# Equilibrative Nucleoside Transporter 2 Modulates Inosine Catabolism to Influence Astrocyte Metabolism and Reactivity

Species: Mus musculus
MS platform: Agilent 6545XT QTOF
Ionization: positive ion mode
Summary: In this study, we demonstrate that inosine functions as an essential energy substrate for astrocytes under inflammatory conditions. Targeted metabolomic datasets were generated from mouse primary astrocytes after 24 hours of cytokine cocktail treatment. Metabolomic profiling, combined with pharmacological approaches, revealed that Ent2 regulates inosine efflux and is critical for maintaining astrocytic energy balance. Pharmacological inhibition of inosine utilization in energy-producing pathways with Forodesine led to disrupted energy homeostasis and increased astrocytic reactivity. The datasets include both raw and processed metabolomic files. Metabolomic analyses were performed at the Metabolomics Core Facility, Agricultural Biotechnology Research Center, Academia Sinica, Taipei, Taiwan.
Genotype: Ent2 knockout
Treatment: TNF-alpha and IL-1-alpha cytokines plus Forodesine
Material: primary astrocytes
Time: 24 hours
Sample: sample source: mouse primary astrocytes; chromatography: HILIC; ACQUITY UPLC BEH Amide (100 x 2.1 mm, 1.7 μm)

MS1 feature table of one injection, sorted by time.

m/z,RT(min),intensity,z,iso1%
109.064,0.12,4.3e2,-,-
195.138,0.12,3.2e2,-,-
241.002,0.14,4.0e2,-,-
288.288,0.14,3.4e2,-,-
96.080,0.14,2.7e2,-,-
112.095,0.17,3.5e2,-,-
119.087,0.17,2.8e2,-,-
181.123,0.20,2.8e2,-,-
122.096,0.23,3.3e2,-,-
109.076,0.24,4.1e2,-,-
104.993,0.24,3.5e2,-,-
153.091,0.24,3.0e2,-,-
96.080,0.25,3.2e2,-,-
82.065,0.27,3.8e2,-,-
124.076,0.27,4.1e2,-,-
183.101,0.30,3.5e2,-,-
70.065,0.30,3.5e2,-,-
139.094,0.30,3.3e2,-,-
119.088,0.32,2.8e2,-,-
393.285,0.33,3.5e2,-,-
180.979,0.33,3.0e2,-,-
123.116,0.34,2.7e2,-,-
96.080,0.37,3.3e2,-,-
112.095,0.39,4.2e2,-,-
119.087,0.39,2.9e2,-,-
109.101,0.44,4.7e2,-,-
127.074,0.44,2.8e2,-,-
183.102,0.45,3.3e2,-,-
139.094,0.47,2.7e2,-,-
139.075,0.48,3.8e2,-,-
70.065,0.49,3.2e2,-,-
79.054,0.52,3.2e2,-,-
180.978,0.57,3.3e2,-,-
122.096,0.58,3.4e2,-,-
104.993,0.59,4.3e2,-,-
137.096,0.60,2.8e2,-,-
83.998,0.61,3.8e2,-,-
74.096,0.61,3.6e2,-,-
139.095,0.61,3.4e2,-,-
82.065,0.62,3.5e2,-,-
